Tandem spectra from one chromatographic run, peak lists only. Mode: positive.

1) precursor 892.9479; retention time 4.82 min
Strong (over 10%): 120.080,212.103,222.126,226.118,323.170,428.217,429.216,446.211,474.205,643.327,684.350 | Weak (up to 10%): 147.082,213.122,216.097,229.162,234.111,245.079,245.132,314.162,326.206,341.188,344.182,356.221,363.195,397.206,398.207,410.200,497.282,519.124,527.278,577.298,620.347,644.322,667.372,673.350,795.313

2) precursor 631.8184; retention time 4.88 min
Strong (over 10%): 155.082,183.151,213.087,213.122,230.114,231.114,305.150,337.225,361.173,365.215,399.206,453.240,609.342 | Weak (up to 10%): 86.095,114.092,171.153,211.145,214.091,217.134,226.120,240.168,245.126,252.129,261.128,277.157,285.199,338.223,340.161,400.203,460.210,549.279,550.301,581.346,622.038,625.342,630.033

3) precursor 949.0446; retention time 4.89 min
Strong (over 10%): 213.123,214.127,653.364 | Weak (up to 10%): 197.137,215.140,229.157,245.118,296.193,312.178,314.128,340.159,365.215,395.271,428.218,440.259,453.243,523.260,527.287,625.343,635.371,636.358,638.360,639.362,654.365,834.467,946.492

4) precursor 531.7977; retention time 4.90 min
Strong (over 10%): 129.103,181.135,183.114,195.114,197.123,201.125,211.144,215.140,229.150,284.126,294.184,308.195,409.254,426.273,519.289,523.287 | Weak (up to 10%): 116.860,122.041,162.091,209.094,211.089,230.120,241.141,244.056,245.138,257.138,264.135,280.211,321.691,329.216,351.060,366.213,376.193,382.375,480.247,518.295

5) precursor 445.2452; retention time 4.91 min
Strong (over 10%): 120.081,127.087,136.075,137.078,155.082,217.134,229.154,230.158,235.144,245.129,286.174,383.226 | Weak (up to 10%): 110.070,156.089,169.136,183.002,183.147,218.137,226.154,231.158,236.147,246.127,252.132,254.144,263.137,264.140,275.141,287.180,302.152,337.219,342.181,371.209,384.237,389.226,399.205,443.219

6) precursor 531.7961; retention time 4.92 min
Strong (over 10%): 127.088,155.082,167.113,169.129,183.112,183.145,195.112,211.147,212.115,215.141,229.154,257.150,308.196,309.154,309.194,331.159,336.695,397.217,409.240,426.273,480.861,519.298 | Weak (up to 10%): 98.027,173.128,213.084,312.141,312.182,313.192,329.224,336.120,341.096,341.197,366.163,392.255,413.043,520.279

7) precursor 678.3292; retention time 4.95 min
Strong (over 10%): 86.096,120.078,157.096,185.091,212.105,213.120,229.156,230.155,314.151,326.205,440.254,516.200,534.215 | Weak (up to 10%): 167.087,183.150,184.099,199.072,207.115,211.147,226.120,231.161,235.110,244.094,244.134,270.109,316.154,328.196,407.681,419.213,436.185,498.199,510.179,535.224,544.255,584.325,647.289

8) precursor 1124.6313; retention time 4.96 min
Strong (over 10%): 583.324,584.327,781.460,782.463,926.497,927.501,928.502,1124.632 | Weak (up to 10%): 342.180,344.182,454.230,455.265,472.241,472.290,486.269,555.332,585.329,653.402,654.405,682.392,783.467

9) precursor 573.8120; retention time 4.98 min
Strong (over 10%): 120.080,171.149,172.153,195.112,199.108,199.144,217.134,227.104,228.105,229.118,245.128,247.128,292.165,326.171,342.182,343.182,344.181,345.185,358.213,425.210,426.216,426.719,427.269,455.265,456.269,472.289,474.743,475.245,475.744,486.269,555.328 | Weak (up to 10%): 200.110,208.106,214.139,306.146,566.301

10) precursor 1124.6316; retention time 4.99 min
Strong (over 10%): 344.181,455.264,472.240,583.322,584.325,781.459,782.462,926.495,927.499,928.502,1124.631 | Weak (up to 10%): 342.180,454.228,456.268,472.287,555.328,585.326,653.401,654.403,682.389,783.466,827.426

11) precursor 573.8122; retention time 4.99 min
Strong (over 10%): 120.081,171.149,172.153,195.113,199.107,199.143,217.134,227.103,229.118,245.128,326.170,342.182,344.182,345.182,358.213,425.210,426.216,426.721,427.223,427.270,455.265,456.271,472.289,473.295,474.744,475.246,475.745,486.268,555.331 | Weak (up to 10%): 126.053,208.105,228.106,246.131,343.188,428.273,566.295

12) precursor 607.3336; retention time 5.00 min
Strong (over 10%): 136.078,155.079,183.148,185.167,213.085,213.162,217.134,230.114,231.116,245.128,337.220,365.222 | Weak (up to 10%): 101.067,118.067,133.060,184.153,211.140,223.145,229.151,240.172,244.135,244.164,251.149,252.128,261.123,269.161,302.151,326.207,342.190,351.173,359.213,381.221,399.203,408.199,427.208,581.329

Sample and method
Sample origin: Staphylococcus aureus
MS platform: impact
Study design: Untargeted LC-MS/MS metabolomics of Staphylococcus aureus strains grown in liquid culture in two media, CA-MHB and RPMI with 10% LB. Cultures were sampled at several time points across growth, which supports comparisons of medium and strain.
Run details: strain: TCH1516; method: positive polarity, MS2; medium: RPMI + 10% LB; time: 0.5 h
Study: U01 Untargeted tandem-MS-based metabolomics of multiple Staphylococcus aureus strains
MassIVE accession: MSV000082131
